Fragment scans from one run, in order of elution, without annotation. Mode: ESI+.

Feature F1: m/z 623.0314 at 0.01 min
[269.939,5.6] [287.950,5.3] [289.944,12.7] [309.952,5.9] [329.959,5.3] [331.951,13.7] [333.952,6.4] [351.957,10.3] [352.943,5.4] [353.958,6.2] [373.964,5.8] [393.970,17.1] [394.967,4.9] [395.967,7.9] [413.978,10.0] [415.975,17.1] [416.959,5.8] [455.989,19.0] [457.985,6.3] [475.991,28.7] [477.989,30.5] [540.005,98.0] [541.009,12.6] [542.008,4.5] [558.016,30.9] [559.015,10.1] [602.022,7.1] [623.032,100.0]

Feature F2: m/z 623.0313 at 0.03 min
[125.988,6.1] [167.999,7.0] [247.931,8.6] [248.978,6.5] [268.986,5.6] [269.935,10.3] [287.946,7.4] [331.954,16.8] [333.945,6.8] [352.942,7.9] [373.964,11.3] [393.972,28.4] [395.967,9.4] [413.977,20.6] [415.974,23.3] [455.988,15.9] [457.989,5.3] [475.994,18.8] [477.990,57.0] [478.992,5.6] [495.994,5.6] [540.008,100.0] [540.065,5.6] [541.010,14.0] [558.015,42.3] [559.021,6.6] [602.024,7.4] [623.031,92.0]

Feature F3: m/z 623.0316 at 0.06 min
[125.992,6.6] [269.932,6.5] [287.951,9.2] [288.935,8.3] [289.943,12.9] [292.929,7.3] [311.946,7.9] [329.956,6.9] [331.954,6.8] [351.963,17.8] [353.954,7.8] [373.968,7.1] [391.975,8.8] [393.966,18.8] [394.968,7.8] [413.971,13.0] [414.957,6.6] [415.970,7.2] [455.987,22.7] [457.982,7.9] [475.993,38.8] [477.990,45.8] [478.969,8.0] [540.006,98.6] [541.010,12.4] [558.018,31.4] [602.021,14.9] [623.033,100.0]

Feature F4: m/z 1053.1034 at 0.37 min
[86.094,6.2] [132.098,10.3] [174.999,7.0] [279.033,6.4] [679.024,6.9] [922.006,100.0] [923.012,31.2] [923.314,7.3] [924.000,4.8] [934.966,6.8]

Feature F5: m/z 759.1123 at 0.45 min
[121.064,48.7] [122.066,8.3] [138.092,30.4] [204.064,6.7] [226.049,8.1] [622.029,100.0] [623.029,25.6] [624.035,8.6] [625.056,5.3]

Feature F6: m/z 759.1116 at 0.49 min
[121.064,38.4] [122.065,8.1] [138.091,15.8] [204.089,7.4] [582.094,7.4] [622.031,100.0] [623.034,36.4] [624.027,5.6] [624.117,5.2]

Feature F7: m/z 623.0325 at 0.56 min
[125.990,5.3] [204.974,6.6] [214.994,6.5] [227.986,5.8] [243.935,5.5] [270.987,5.6] [287.947,5.9] [291.939,7.9] [292.918,5.8] [331.953,17.1] [333.944,5.3] [351.964,9.0] [352.943,8.8] [354.931,7.0] [391.967,6.7] [393.974,20.6] [413.976,16.2] [415.972,15.8] [416.976,7.7] [433.987,6.2] [455.985,37.9] [475.995,17.8] [477.988,43.3] [496.012,5.1] [540.007,100.0] [541.009,19.3] [558.019,28.5] [623.032,82.4]

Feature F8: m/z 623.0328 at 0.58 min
[168.001,6.4] [269.939,8.8] [274.935,12.0] [287.945,8.0] [289.944,6.9] [309.951,6.7] [331.952,14.7] [336.946,5.7] [351.961,6.3] [352.944,7.3] [353.951,9.2] [373.962,5.8] [393.971,25.0] [394.969,6.2] [413.976,19.1] [415.972,13.9] [416.966,6.0] [435.980,6.4] [455.987,23.1] [457.984,6.3] [458.983,6.3] [475.991,17.9] [476.059,5.6] [477.988,37.0] [540.004,77.0] [541.011,13.4] [558.014,41.5] [623.033,100.0]

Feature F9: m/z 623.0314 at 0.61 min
[168.004,4.3] [206.969,4.9] [248.918,3.8] [267.941,4.0] [288.929,4.7] [289.944,7.1] [290.925,4.0] [291.936,5.5] [292.925,4.2] [331.954,9.7] [351.963,6.6] [353.950,5.4] [393.972,26.3] [395.968,5.6] [411.983,4.5] [413.978,13.0] [415.964,5.7] [455.990,18.4] [457.979,3.8] [475.990,14.3] [477.989,27.6] [478.983,5.2] [540.008,71.5] [541.008,12.2] [542.011,3.9] [558.017,23.7] [559.019,6.7] [623.031,100.0]

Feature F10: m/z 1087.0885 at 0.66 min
[120.080,5.2] [121.082,2.8] [166.086,16.9] [188.064,6.0] [589.141,3.1] [848.556,2.8] [921.237,3.0] [921.837,2.1] [922.010,100.0] [922.138,4.4] [923.011,27.4] [923.111,2.1] [924.011,6.9] [927.483,2.6] [927.989,2.9]

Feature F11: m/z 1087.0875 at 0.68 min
[121.078,6.9] [166.085,24.2] [188.068,8.7] [500.763,8.7] [569.117,8.2] [922.012,100.0] [922.561,5.8] [923.012,25.2] [923.951,5.1] [924.007,8.7]

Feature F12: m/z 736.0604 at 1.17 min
[107.964,13.0] [115.035,12.3] [394.860,15.4] [443.838,10.6] [468.830,10.4] [493.782,11.1] [500.844,10.6] [529.006,10.4] [584.701,6.3] [605.998,9.9] [608.891,9.9] [613.001,7.0] [618.758,9.6] [622.019,9.4] [642.287,7.0] [644.008,100.0] [644.071,10.8] [645.019,7.2] [645.111,8.7] [645.995,9.6] [647.385,8.9] [648.316,6.7] [648.534,7.0] [717.694,7.5]

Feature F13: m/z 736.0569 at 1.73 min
[115.033,15.3] [140.069,12.7] [162.060,15.3] [300.958,9.7] [377.258,15.3] [446.905,10.4] [463.881,6.8] [468.977,6.8] [547.703,14.6] [547.783,9.9] [548.816,5.9] [564.778,8.5] [564.829,9.2] [566.820,9.0] [570.940,14.1] [576.888,7.6] [584.918,12.5] [596.965,8.3] [622.034,13.4] [623.038,9.7] [628.842,6.8] [641.985,7.8] [644.007,100.0] [644.162,7.1] [644.844,9.4] [645.005,22.4] [646.027,8.7] [648.174,8.5]

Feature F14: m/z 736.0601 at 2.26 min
[115.036,24.2] [227.074,8.2] [244.986,8.0] [316.963,5.9] [450.804,6.8] [457.782,7.3] [476.800,10.3] [487.718,5.4] [503.837,11.3] [510.844,8.5] [513.773,7.7] [518.660,7.0] [518.837,9.6] [570.859,7.0] [592.882,7.0] [603.700,7.7] [622.031,7.5] [622.070,6.3] [623.063,12.2] [644.010,100.0] [644.091,14.6] [645.013,19.3] [646.033,13.6] [647.011,6.3] [649.921,6.6] [675.233,11.3] [711.758,7.5]

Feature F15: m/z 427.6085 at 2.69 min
[112.049,21.5] [126.065,9.3] [134.994,12.8] [136.061,100.0] [137.061,11.4] [157.131,9.6] [181.100,12.6] [192.077,8.9] [216.087,27.6] [217.086,9.1] [227.108,11.6] [254.996,10.2] [260.068,8.5] [273.996,11.4] [282.187,8.7] [290.997,9.1] [293.014,9.1] [302.941,8.1] [314.946,11.8] [326.957,9.3] [332.066,7.7] [335.135,11.6] [336.971,10.0] [340.146,11.2] [352.005,8.5] [370.077,9.4] [378.921,10.2] [389.009,13.2]

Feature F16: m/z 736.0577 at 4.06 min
[115.036,9.7] [116.069,7.3] [124.077,11.0] [273.128,7.3] [312.193,8.6] [313.198,7.3] [328.191,9.1] [342.180,8.2] [369.247,9.7] [377.027,16.4] [394.952,7.4] [440.979,6.9] [476.731,7.3] [505.137,8.8] [508.238,7.3] [511.798,8.3] [528.801,10.2] [601.290,8.0] [641.975,8.8] [644.014,100.0] [644.106,14.2] [644.159,7.3] [645.015,22.1] [648.595,7.4] [658.382,9.4] [670.752,7.9] [670.819,7.1] [717.322,7.1]

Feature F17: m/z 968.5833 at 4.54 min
[214.953,9.1] [318.054,10.6] [330.185,15.1] [357.204,14.7] [358.983,12.0] [379.238,13.0] [385.125,11.8] [399.269,11.8] [430.192,10.1] [454.963,9.4] [473.278,100.0] [474.273,10.8] [496.316,20.2] [568.411,17.1] [572.356,11.3] [578.995,13.0] [618.817,9.4] [691.236,11.1] [724.495,10.1] [775.867,9.4] [793.166,10.1] [822.887,11.8] [855.844,10.1] [861.045,9.6] [921.986,12.5] [922.046,15.1] [948.301,13.0] [968.582,14.2]

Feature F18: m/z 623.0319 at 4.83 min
[168.000,9.8] [246.925,9.0] [247.927,7.6] [248.979,9.4] [288.011,7.5] [290.930,11.5] [309.956,7.6] [311.946,11.8] [331.952,17.9] [333.951,11.9] [349.970,7.9] [351.964,13.9] [352.946,9.6] [393.972,36.4] [395.969,8.5] [413.974,12.4] [414.960,11.8] [415.973,18.8] [455.988,29.0] [475.994,25.6] [477.000,9.0] [477.988,43.6] [478.987,12.6] [519.998,9.9] [540.006,100.0] [541.007,19.3] [558.015,48.6] [623.030,96.4]

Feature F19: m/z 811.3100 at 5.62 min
[106.966,8.6] [131.000,11.1] [141.094,6.5] [144.923,6.8] [187.776,7.1] [228.103,7.2] [233.078,8.0] [240.128,6.5] [286.921,7.4] [301.182,6.6] [312.962,10.1] [409.161,13.1] [424.988,7.8] [425.136,100.0] [426.142,12.8] [427.135,13.4] [430.048,7.1] [484.821,6.9] [506.125,6.5] [516.110,6.3] [553.922,12.2] [573.275,6.6] [617.740,7.2] [626.889,7.7] [708.850,6.6] [708.908,6.5] [722.979,7.7] [750.971,6.3]

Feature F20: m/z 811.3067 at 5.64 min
[167.025,13.0] [169.014,9.7] [225.108,13.3] [225.149,10.6] [227.146,10.1] [320.284,8.5] [405.029,11.6] [409.164,9.7] [410.806,9.7] [416.300,11.0] [425.138,100.0] [425.192,8.5] [426.135,59.6] [426.222,9.5] [427.138,27.5] [428.129,29.8] [469.665,9.5] [471.092,9.7] [530.104,11.2] [552.505,8.1] [567.061,8.3] [583.058,10.1] [602.455,8.3] [613.995,8.3] [644.004,13.9] [666.690,10.4] [669.018,10.1] [715.029,11.8]

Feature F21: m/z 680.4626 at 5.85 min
[104.107,14.4] [115.960,21.6] [149.008,17.9] [183.150,18.2] [202.103,17.5] [284.686,19.2] [288.958,15.5] [303.166,15.8] [312.938,15.8] [354.759,18.5] [356.115,21.3] [356.794,14.4] [357.681,13.4] [376.949,13.4] [387.900,16.5] [409.220,17.2] [422.851,14.8] [428.524,15.8] [432.826,18.2] [475.079,13.4] [500.185,12.7] [514.765,13.7] [523.870,12.7] [532.064,19.9] [622.025,14.8] [625.054,22.0] [677.453,13.7] [680.461,100.0]

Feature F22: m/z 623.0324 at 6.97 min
[125.990,9.3] [133.084,6.9] [269.937,9.6] [287.944,9.2] [289.944,9.3] [309.955,7.7] [329.958,6.7] [331.954,7.0] [333.962,7.5] [391.980,7.2] [393.970,12.6] [394.971,7.3] [395.966,12.1] [413.981,22.9] [415.975,12.0] [455.992,14.2] [457.981,14.8] [475.994,18.9] [477.990,58.7] [478.984,8.8] [540.007,100.0] [541.008,10.4] [558.015,33.2] [559.026,11.5] [582.353,6.6] [613.730,6.5] [620.792,7.0] [623.031,98.6]

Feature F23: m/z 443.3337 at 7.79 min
[137.094,8.4] [141.049,11.0] [142.939,7.4] [147.080,8.2] [159.003,9.7] [204.140,6.0] [212.941,9.5] [216.978,6.5] [249.914,10.3] [283.262,14.8] [284.271,16.1] [300.293,6.5] [314.099,6.0] [315.200,7.7] [331.104,10.3] [340.146,5.6] [340.324,23.2] [341.318,8.4] [342.323,5.8] [345.989,7.9] [347.010,10.8] [373.104,7.3] [386.277,7.9] [413.300,6.5] [440.402,8.2] [441.325,8.1] [441.413,6.8] [443.335,100.0]

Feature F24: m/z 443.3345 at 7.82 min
[102.093,6.2] [129.096,6.8] [149.025,5.8] [168.077,5.2] [235.131,10.1] [247.222,4.3] [260.151,5.2] [262.056,4.0] [263.280,7.2] [265.967,5.4] [266.084,5.4] [283.257,7.2] [284.266,13.3] [313.184,4.2] [317.873,5.2] [323.297,5.0] [340.317,8.9] [341.329,6.0] [343.763,5.3] [352.188,6.5] [357.283,6.5] [384.217,4.5] [387.324,6.3] [399.293,6.5] [408.433,4.5] [424.406,6.3] [440.421,6.9] [443.332,100.0]

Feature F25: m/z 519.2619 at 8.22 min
[130.087,6.3] [132.985,6.5] [142.941,8.4] [181.097,6.8] [191.059,9.6] [191.119,5.0] [198.147,8.3] [253.050,5.2] [257.025,7.1] [259.017,5.5] [307.108,10.5] [313.163,7.2] [331.082,6.2] [334.163,6.7] [336.165,5.8] [361.352,6.0] [363.171,13.9] [364.171,5.3] [415.214,5.5] [424.820,7.8] [433.240,5.3] [449.189,5.3] [481.399,5.4] [516.733,6.4] [517.208,5.4] [517.289,7.3] [517.371,5.8] [519.259,100.0]

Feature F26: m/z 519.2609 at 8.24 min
[100.850,6.4] [100.873,7.6] [133.074,4.5] [136.063,7.1] [148.104,4.9] [160.931,6.5] [168.144,6.1] [184.068,5.1] [211.863,4.8] [251.045,5.9] [262.916,7.1] [264.274,5.1] [307.104,12.2] [321.235,4.9] [353.244,4.9] [361.103,6.3] [363.167,5.7] [364.171,9.6] [392.285,5.2] [398.034,6.1] [419.270,6.5] [433.948,5.5] [459.132,6.8] [477.491,5.5] [499.270,5.7] [503.271,6.8] [517.393,7.6] [519.259,100.0]

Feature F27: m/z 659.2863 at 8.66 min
[173.002,8.4] [179.105,10.1] [186.075,9.9] [215.134,10.1] [215.181,12.2] [237.110,10.3] [257.140,9.9] [264.265,12.6] [294.687,13.2] [301.942,8.8] [335.262,11.1] [376.290,10.7] [425.287,12.0] [495.279,16.4] [521.431,10.9] [521.467,9.8] [525.182,10.1] [527.188,11.3] [551.327,25.0] [554.325,9.6] [557.381,8.4] [573.356,10.5] [583.253,14.1] [638.414,9.2] [639.307,16.8] [654.557,8.8] [657.386,12.8] [659.286,100.0]

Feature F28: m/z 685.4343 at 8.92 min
[95.087,3.9] [120.966,5.2] [138.055,3.8] [151.149,4.5] [177.110,5.4] [184.070,6.9] [186.118,5.2] [207.122,4.1] [243.284,4.3] [252.197,4.3] [279.103,3.8] [280.276,3.8] [301.211,4.4] [310.075,5.1] [319.221,4.0] [344.172,3.8] [346.651,5.8] [349.960,4.5] [353.272,7.0] [497.207,4.5] [547.456,8.3] [552.363,3.9] [558.052,4.5] [618.575,3.9] [656.602,3.9] [665.460,3.9] [682.422,5.8] [685.436,100.0]

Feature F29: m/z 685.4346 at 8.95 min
[115.075,4.4] [131.032,4.3] [134.087,4.9] [135.114,5.3] [175.134,5.7] [184.071,7.6] [221.173,4.3] [229.137,5.6] [249.126,3.9] [250.180,5.0] [265.161,4.8] [278.147,5.0] [350.898,5.3] [353.266,6.3] [402.301,5.0] [413.296,4.3] [427.327,4.9] [469.338,4.7] [489.449,4.1] [533.298,5.6] [547.470,4.6] [562.229,5.2] [608.393,5.5] [642.589,4.3] [643.562,4.7] [649.440,4.1] [683.481,5.0] [685.434,100.0]

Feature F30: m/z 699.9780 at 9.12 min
[117.090,19.9] [144.094,9.6] [149.129,9.7] [175.130,14.0] [184.073,100.0] [186.121,12.0] [215.142,10.7] [237.174,7.6] [242.286,11.7] [244.164,9.9] [264.178,9.3] [265.239,8.0] [273.167,9.9] [273.197,7.6] [287.228,7.9] [417.157,8.0] [457.343,7.6] [459.260,8.2] [494.321,7.4] [525.979,8.2] [561.515,10.0] [562.492,8.6] [563.497,26.7] [620.406,10.0] [629.475,7.9] [679.673,7.6] [696.656,13.3] [697.617,7.9]

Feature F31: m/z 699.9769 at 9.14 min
[78.942,5.4] [85.098,5.4] [97.061,6.8] [117.092,7.6] [132.076,7.0] [133.083,5.6] [149.078,7.4] [150.941,6.9] [157.101,7.9] [176.143,6.2] [177.115,6.3] [182.005,7.2] [184.073,100.0] [185.071,5.6] [186.123,15.4] [233.175,7.2] [269.261,8.1] [278.280,5.3] [342.297,8.5] [392.325,5.5] [447.300,5.3] [481.229,6.4] [531.354,5.3] [561.471,6.3] [562.519,12.5] [601.529,5.7] [605.540,7.8] [643.552,6.1]

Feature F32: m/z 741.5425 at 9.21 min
[95.083,11.3] [104.971,10.9] [120.965,16.5] [137.129,12.2] [164.007,22.2] [184.073,44.7] [204.089,12.2] [250.219,13.3] [263.236,16.7] [301.141,12.5] [341.307,12.7] [379.280,11.5] [381.299,31.3] [382.298,11.3] [385.232,15.8] [415.190,10.9] [479.273,11.6] [558.474,17.1] [559.491,11.6] [599.512,11.3] [601.515,14.2] [602.531,16.0] [603.537,100.0] [604.534,31.6] [682.497,13.6] [683.470,13.3] [686.426,11.5] [697.476,14.9]

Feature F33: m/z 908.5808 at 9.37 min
[87.059,11.5] [97.053,16.3] [113.941,13.8] [128.037,11.8] [137.127,11.5] [161.979,10.7] [162.074,65.4] [163.082,10.7] [184.073,12.6] [200.166,12.6] [248.141,13.0] [283.022,21.9] [286.992,16.3] [305.979,28.2] [312.257,11.8] [334.087,12.6] [340.287,10.5] [561.150,10.9] [575.503,100.0] [576.507,27.8] [577.520,63.9] [578.526,22.3] [660.888,12.2] [682.473,11.5] [724.500,10.5] [770.649,10.9] [869.031,12.0] [908.587,15.7]

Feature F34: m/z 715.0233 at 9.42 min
[99.081,5.8] [117.089,14.2] [133.090,4.5] [137.115,5.3] [157.103,6.2] [162.797,4.6] [164.013,4.5] [175.134,7.5] [184.074,47.2] [197.199,5.9] [215.137,4.4] [233.177,7.1] [254.142,5.5] [283.283,7.4] [311.255,4.5] [318.174,4.5] [335.287,4.8] [340.791,5.6] [437.283,4.4] [462.306,4.8] [574.499,5.1] [575.504,81.0] [576.507,31.6] [577.517,100.0] [577.623,4.4] [578.520,36.2] [669.459,5.1] [676.581,4.4]

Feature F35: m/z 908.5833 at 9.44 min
[87.042,13.0] [124.082,11.6] [144.063,11.4] [162.074,66.1] [163.073,14.6] [164.078,11.4] [243.296,12.7] [247.155,15.2] [267.005,14.1] [305.977,22.5] [306.981,18.9] [311.254,21.1] [356.072,11.8] [424.324,12.5] [498.279,13.9] [529.284,14.3] [547.307,11.4] [567.222,11.8] [575.503,100.0] [576.510,62.9] [576.577,12.7] [577.516,37.3] [627.523,13.4] [650.519,13.4] [739.558,11.8] [780.713,12.5] [782.560,11.6] [908.588,15.2]

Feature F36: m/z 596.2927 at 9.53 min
[95.083,7.9] [157.121,10.7] [177.091,8.2] [193.076,6.9] [239.104,7.5] [252.257,8.3] [279.252,6.5] [280.276,7.1] [284.301,6.8] [288.199,8.0] [299.057,6.8] [299.301,11.5] [309.328,15.6] [310.315,15.1] [311.302,12.7] [312.315,10.5] [323.265,9.7] [327.336,11.6] [343.177,7.2] [382.174,7.6] [403.199,6.8] [411.383,14.7] [441.166,6.9] [441.224,7.3] [497.288,6.4] [498.271,7.1] [513.967,7.2] [596.293,100.0]

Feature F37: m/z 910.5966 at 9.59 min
[124.088,19.7] [133.083,15.1] [133.945,19.1] [135.121,20.0] [144.061,15.7] [162.075,100.0] [175.134,18.6] [202.081,16.0] [213.162,17.7] [214.106,15.1] [283.018,27.1] [305.990,21.4] [311.258,28.6] [334.092,16.6] [421.304,16.9] [534.194,18.6] [538.332,19.1] [575.500,82.9] [575.733,18.0] [576.509,90.6] [577.518,38.3] [578.521,46.0] [630.547,16.3] [657.356,16.3] [794.589,18.9] [832.013,16.3] [853.677,20.6] [908.502,26.0]

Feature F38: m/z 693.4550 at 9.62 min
[97.099,6.8] [99.078,4.9] [121.106,5.8] [125.098,4.9] [149.132,5.1] [193.084,7.0] [220.208,5.4] [227.131,8.3] [281.269,8.8] [367.332,5.8] [385.886,4.8] [412.258,4.8] [421.745,5.3] [437.218,11.2] [463.299,4.8] [465.106,6.5] [505.344,13.0] [506.358,9.7] [523.366,5.6] [549.487,13.3] [550.488,8.4] [551.503,16.2] [552.505,10.9] [553.532,8.1] [690.495,13.0] [691.440,7.1] [691.501,15.9] [693.455,100.0]

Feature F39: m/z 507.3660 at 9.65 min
[84.116,11.2] [109.101,11.2] [110.102,11.0] [165.091,10.5] [177.157,13.3] [195.098,25.6] [196.112,14.0] [198.116,13.5] [203.176,11.8] [213.987,13.5] [235.200,12.0] [238.225,13.3] [251.119,9.2] [271.281,10.1] [281.292,9.2] [281.332,14.0] [305.273,13.1] [312.291,9.5] [318.274,9.9] [336.194,9.9] [336.256,12.3] [339.171,11.4] [373.173,11.0] [411.213,10.5] [469.398,9.5] [487.327,14.2] [505.309,11.6] [507.363,100.0]

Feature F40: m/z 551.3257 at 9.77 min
[83.087,8.2] [87.042,9.1] [97.100,11.1] [102.089,9.0] [109.099,10.2] [135.116,8.8] [157.086,8.2] [174.148,8.5] [224.237,7.8] [252.270,15.6] [261.114,7.5] [264.266,67.4] [264.717,7.2] [265.067,7.0] [265.272,17.1] [278.279,8.5] [280.303,7.9] [282.283,13.7] [296.276,13.1] [298.347,8.8] [299.346,10.1] [365.251,7.2] [399.364,9.3] [406.298,9.3] [463.345,7.5] [486.503,8.4] [534.548,20.0] [551.328,100.0]

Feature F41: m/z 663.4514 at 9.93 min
[87.046,15.0] [97.103,15.0] [113.128,15.3] [131.034,13.1] [136.058,13.4] [136.086,13.1] [252.267,31.3] [253.275,15.3] [254.256,13.6] [264.268,100.0] [265.269,23.4] [278.291,15.0] [279.914,13.4] [282.278,19.3] [346.151,14.1] [405.337,14.6] [408.204,13.8] [439.201,21.7] [443.239,14.6] [495.264,32.7] [523.477,46.3] [524.479,13.8] [551.328,90.4] [553.337,13.4] [607.392,89.7] [608.392,47.3] [654.093,13.6] [663.447,86.6]

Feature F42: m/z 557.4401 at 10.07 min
[87.043,9.0] [109.099,8.6] [120.080,11.5] [126.058,10.0] [157.128,9.5] [167.179,6.5] [177.104,10.9] [178.164,9.5] [211.074,9.0] [213.185,7.9] [245.082,6.4] [251.040,8.9] [273.246,6.2] [283.260,10.0] [285.811,10.1] [311.287,7.6] [331.798,7.6] [411.342,6.7] [419.248,9.5] [433.087,7.9] [481.203,9.2] [511.982,7.6] [513.418,8.7] [515.365,7.9] [525.892,10.6] [554.570,10.6] [555.404,8.6] [557.438,100.0]

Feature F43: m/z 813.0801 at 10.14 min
[87.041,18.4] [117.089,50.7] [145.087,15.5] [157.123,16.3] [175.133,50.1] [183.958,16.5] [184.072,100.0] [186.125,24.3] [203.129,33.3] [207.994,17.6] [215.145,26.9] [233.175,52.2] [244.163,48.3] [291.219,30.7] [292.227,15.2] [302.719,20.3] [309.240,16.0] [328.749,16.3] [331.229,18.9] [467.346,15.2] [487.324,17.1] [575.504,25.6] [634.609,23.5] [635.642,17.3] [691.644,16.3] [796.683,30.1] [809.608,17.3] [810.596,50.4]

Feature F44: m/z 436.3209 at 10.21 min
[96.006,6.6] [99.083,11.1] [121.097,9.4] [134.092,8.7] [161.133,6.4] [178.161,7.6] [180.996,6.7] [184.133,8.5] [202.216,7.6] [212.990,9.1] [233.166,10.2] [261.223,6.7] [277.696,7.9] [324.199,10.3] [326.116,7.8] [347.369,6.6] [364.215,7.0] [378.189,6.9] [380.262,15.0] [382.897,6.3] [390.402,7.8] [399.317,10.0] [416.345,10.9] [420.276,7.5] [425.045,7.0] [433.240,6.3] [433.356,8.4] [436.322,100.0]

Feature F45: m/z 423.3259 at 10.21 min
[111.082,7.3] [135.116,8.2] [138.095,8.0] [142.118,6.0] [145.105,8.9] [146.984,7.5] [149.020,8.5] [156.098,13.6] [156.118,8.3] [160.085,8.6] [184.074,7.3] [188.008,6.5] [203.051,6.5] [210.913,7.5] [239.073,6.0] [255.177,16.9] [277.213,6.2] [290.844,9.5] [306.323,7.3] [312.168,8.9] [312.196,5.5] [367.344,8.6] [380.284,5.7] [385.234,7.3] [391.258,5.2] [407.303,8.9] [421.194,5.3] [423.325,100.0]

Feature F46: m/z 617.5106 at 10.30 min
[87.041,13.4] [151.146,17.6] [211.141,13.4] [232.923,12.2] [245.939,14.3] [248.976,12.2] [264.268,14.6] [289.944,17.1] [311.947,13.1] [329.947,13.4] [339.294,16.0] [354.946,14.1] [364.237,14.3] [380.210,15.0] [393.968,16.2] [395.947,12.7] [413.978,14.3] [452.427,14.3] [455.992,20.0] [475.985,27.9] [477.981,23.5] [512.490,15.7] [530.099,13.1] [539.869,16.0] [540.008,39.7] [558.015,22.8] [615.440,14.8] [617.514,100.0]

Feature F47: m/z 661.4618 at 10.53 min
[78.002,11.0] [109.100,13.4] [117.088,14.6] [133.070,11.0] [151.149,11.6] [156.011,11.6] [195.101,12.0] [217.194,11.8] [252.267,11.6] [264.264,35.7] [278.287,14.2] [282.276,14.8] [282.317,23.7] [400.235,12.2] [405.217,14.8] [467.378,12.8] [480.118,11.8] [489.358,22.1] [497.025,13.4] [523.472,25.4] [524.472,20.1] [551.329,20.5] [591.502,13.0] [592.490,12.6] [605.303,12.0] [613.390,12.4] [659.349,15.6] [661.465,100.0]

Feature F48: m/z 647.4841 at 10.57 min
[98.982,13.5] [195.069,17.9] [215.134,12.1] [220.213,13.5] [233.190,12.6] [250.253,11.5] [252.268,32.7] [262.252,43.7] [264.269,100.0] [265.268,14.6] [277.120,12.1] [283.276,10.8] [307.192,14.8] [313.210,14.1] [316.277,11.3] [366.376,11.7] [371.227,11.3] [421.279,12.4] [424.877,12.1] [481.308,13.2] [531.244,24.1] [583.615,10.8] [608.217,14.6] [610.297,12.1] [628.612,13.7] [631.636,10.8] [645.365,15.9] [647.483,29.8]

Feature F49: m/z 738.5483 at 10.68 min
[86.091,11.8] [120.962,11.7] [157.120,14.7] [164.007,29.2] [165.001,10.0] [184.073,93.2] [203.126,10.6] [207.125,12.7] [260.161,10.2] [263.251,11.5] [297.102,9.9] [313.272,10.0] [411.198,10.6] [429.277,9.7] [434.234,10.4] [581.323,9.7] [583.295,10.6] [608.414,9.7] [617.493,10.0] [623.247,12.9] [626.377,11.7] [635.499,10.8] [717.477,12.2] [734.581,10.6] [735.446,21.9] [735.487,19.7] [736.452,17.6] [738.548,100.0]

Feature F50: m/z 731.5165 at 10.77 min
[87.044,9.2] [95.083,12.3] [99.081,16.9] [100.067,8.7] [157.122,25.6] [184.073,100.0] [185.086,8.5] [206.134,19.1] [215.163,15.8] [260.158,11.4] [264.184,8.8] [306.271,8.5] [425.320,9.8] [427.175,9.2] [469.313,13.4] [478.321,10.1] [496.352,10.6] [531.309,10.0] [585.370,8.8] [589.517,40.5] [590.518,8.7] [591.534,13.0] [603.449,9.0] [617.509,11.2] [618.561,10.0] [619.510,9.0] [728.496,9.0] [731.509,9.8]

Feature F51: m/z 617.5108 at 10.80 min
[82.060,30.7] [102.133,30.2] [135.104,32.7] [154.046,26.3] [209.147,33.2] [248.988,25.9] [250.911,26.8] [264.271,53.7] [270.914,33.2] [282.279,49.3] [302.149,33.2] [313.271,33.2] [316.340,26.8] [331.963,26.3] [335.267,28.3] [341.312,25.9] [362.294,28.8] [373.968,25.9] [393.982,41.5] [396.953,27.8] [411.992,32.7] [477.997,40.0] [540.009,100.0] [558.006,34.2] [573.498,33.7] [582.372,28.8] [602.280,27.3] [617.504,98.5]

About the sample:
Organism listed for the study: Homo sapiens
Acquired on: maXis
Preparation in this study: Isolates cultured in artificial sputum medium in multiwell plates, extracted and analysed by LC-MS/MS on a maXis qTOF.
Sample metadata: medium: artificial sputum medium; material: culture
Title: CF Strains ASM Media
Repository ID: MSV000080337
